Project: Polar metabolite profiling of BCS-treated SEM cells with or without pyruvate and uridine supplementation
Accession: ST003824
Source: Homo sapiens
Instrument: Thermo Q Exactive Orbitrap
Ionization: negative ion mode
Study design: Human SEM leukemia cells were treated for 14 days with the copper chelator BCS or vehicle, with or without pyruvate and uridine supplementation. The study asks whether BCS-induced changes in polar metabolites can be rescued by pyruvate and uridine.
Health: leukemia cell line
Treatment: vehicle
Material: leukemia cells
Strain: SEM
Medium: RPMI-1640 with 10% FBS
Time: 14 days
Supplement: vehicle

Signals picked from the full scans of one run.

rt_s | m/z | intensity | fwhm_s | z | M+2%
293 | 350.975 | 8.2e7 | 105 | - | -
293 | 153.989 | 1.8e6 | 9 | - | -
293 | 352.981 | 1.8e6 | 32 | - | -
293 | 108.003 | 1.7e6 | 12 | - | -
293 | 184.023 | 1.6e6 | 18 | - | -
293 | 228.997 | 1.5e6 | 13 | - | -
294 | 257.959 | 8.1e6 | 37 | - | -
295 | 275.979 | 4.4e7 | 105 | - | -
295 | 261.980 | 1.9e7 | 104 | - | -
295 | 257.867 | 4.1e6 | 4 | - | -
295 | 228.008 | 2.0e6 | 7 | - | -
295 | 88.106 | 1.5e6 | 28 | - | -
296 | 395.948 | 4.9e6 | 6 | - | -
296 | 395.035 | 3.3e6 | 6 | - | -
296 | 258.018 | 2.2e6 | 19 | - | -
296 | 110.991 | 3.0e7 | 78 | - | -
296 | 87.996 | 3.9e6 | 15 | - | -
296 | 212.017 | 2.0e6 | 26 | - | -
296 | 235.977 | 1.5e6 | 19 | - | -
297 | 395.174 | 3.9e6 | 13 | - | -
297 | 394.897 | 3.7e6 | 7 | - | -
297 | 258.026 | 1.6e6 | 22 | - | -
298 | 201.021 | 2.6e6 | 66 | - | -
298 | 177.979 | 2.5e6 | 94 | - | -
298 | 212.984 | 2.4e6 | 25 | - | -
299 | 258.984 | 2.8e8 | 107 | - | -
299 | 259.984 | 2.3e8 | 107 | - | -
299 | 233.981 | 1.4e7 | 102 | - | -
299 | 242.982 | 1.4e7 | 92 | - | -
299 | 257.873 | 5.7e6 | 11 | - | -
299 | 216.979 | 5.6e6 | 88 | - | -
299 | 257.963 | 5.6e6 | 18 | - | -
299 | 174.002 | 2.3e6 | 69 | - | -
299 | 111.994 | 2.0e6 | 31 | - | -
299 | 154.996 | 1.9e6 | 23 | - | -
300 | 351.978 | 1.2e7 | 105 | 1 | -
300 | 226.008 | 3.9e6 | 78 | - | -
300 | 261.204 | 2.3e6 | 104 | - | -
301 | 257.995 | 1.4e7 | 9 | - | -
301 | 172.022 | 6.9e6 | 95 | - | -
301 | 215.994 | 4.8e6 | 104 | - | -
301 | 275.972 | 4.5e6 | 105 | - | -
301 | 87.996 | 4.4e6 | 7 | - | -
301 | 201.992 | 3.4e6 | 95 | - | -
301 | 301.011 | 3.1e6 | 40 | - | -
302 | 153.988 | 2.2e6 | 10 | - | -
304 | 257.967 | 1.4e7 | 85 | - | -
304 | 394.999 | 4.8e6 | 29 | - | -
304 | 124.987 | 2.4e6 | 59 | - | -
304 | 205.974 | 1.8e6 | 13 | - | -
304 | 138.968 | 1.7e6 | 7 | - | -
304 | 184.022 | 1.6e6 | 10 | - | -
305 | 395.179 | 2.2e6 | 7 | - | -
305 | 273.976 | 4.2e7 | 107 | - | -
305 | 196.979 | 1.6e7 | 104 | - | -
305 | 395.170 | 4.2e6 | 6 | - | -
305 | 202.987 | 1.8e6 | 35 | - | -
305 | 188.984 | 1.7e6 | 7 | - | -
306 | 262.984 | 2.4e6 | 4 | - | -
307 | 87.885 | 1.6e7 | 50 | - | -
307 | 257.869 | 4.9e6 | 7 | - | -
307 | 228.978 | 4.6e6 | 19 | - | -
307 | 394.754 | 4.1e6 | 6 | - | -
308 | 395.008 | 6.9e6 | 15 | - | -
308 | 258.010 | 6.3e6 | 10 | - | -
308 | 395.914 | 2.0e6 | 72 | - | -
308 | 197.987 | 1.5e8 | 107 | - | -
308 | 169.992 | 1.3e8 | 108 | - | -
308 | 205.986 | 1.5e7 | 105 | - | -
308 | 171.987 | 7.5e6 | 98 | - | -
308 | 309.984 | 4.7e6 | 71 | - | -
308 | 106.996 | 2.5e6 | 10 | - | -
308 | 176.984 | 1.8e6 | 18 | - | -
309 | 257.981 | 2.1e9 | 107 | - | -
309 | 229.986 | 1.9e8 | 105 | - | -
309 | 259.977 | 1.8e8 | 108 | - | -
309 | 200.017 | 1.9e7 | 104 | - | -
309 | 174.984 | 8.8e6 | 95 | - | -
309 | 244.973 | 6.4e6 | 91 | - | -
309 | 232.993 | 2.6e6 | 44 | - | -
309 | 88.106 | 1.6e6 | 13 | - | -
311 | 138.986 | 2.8e8 | 89 | 1 | -
311 | 152.989 | 1.7e8 | 120 | 1 | -
311 | 94.996 | 3.7e6 | 18 | - | -
311 | 795.940 | 2.4e6 | 13 | - | -
311 | 123.986 | 2.0e6 | 10 | - | -
312 | 258.098 | 1.9e6 | 6 | - | -
312 | 257.995 | 1.4e7 | 13 | - | -
312 | 170.995 | 9.1e6 | 104 | - | -
312 | 352.970 | 8.5e6 | 83 | 1 | -
314 | 87.885 | 1.8e7 | 7 | - | -
314 | 398.966 | 5.5e6 | 76 | - | -
314 | 261.995 | 4.8e6 | 47 | - | -
314 | 262.987 | 3.2e6 | 38 | - | -
314 | 201.001 | 2.4e6 | 19 | - | -
314 | 153.988 | 2.1e6 | 10 | - | -
314 | 234.985 | 1.7e6 | 22 | - | -
315 | 213.992 | 1.1e7 | 105 | - | -
315 | 212.017 | 2.3e6 | 6 | - | -
316 | 258.010 | 6.4e6 | 14 | - | -
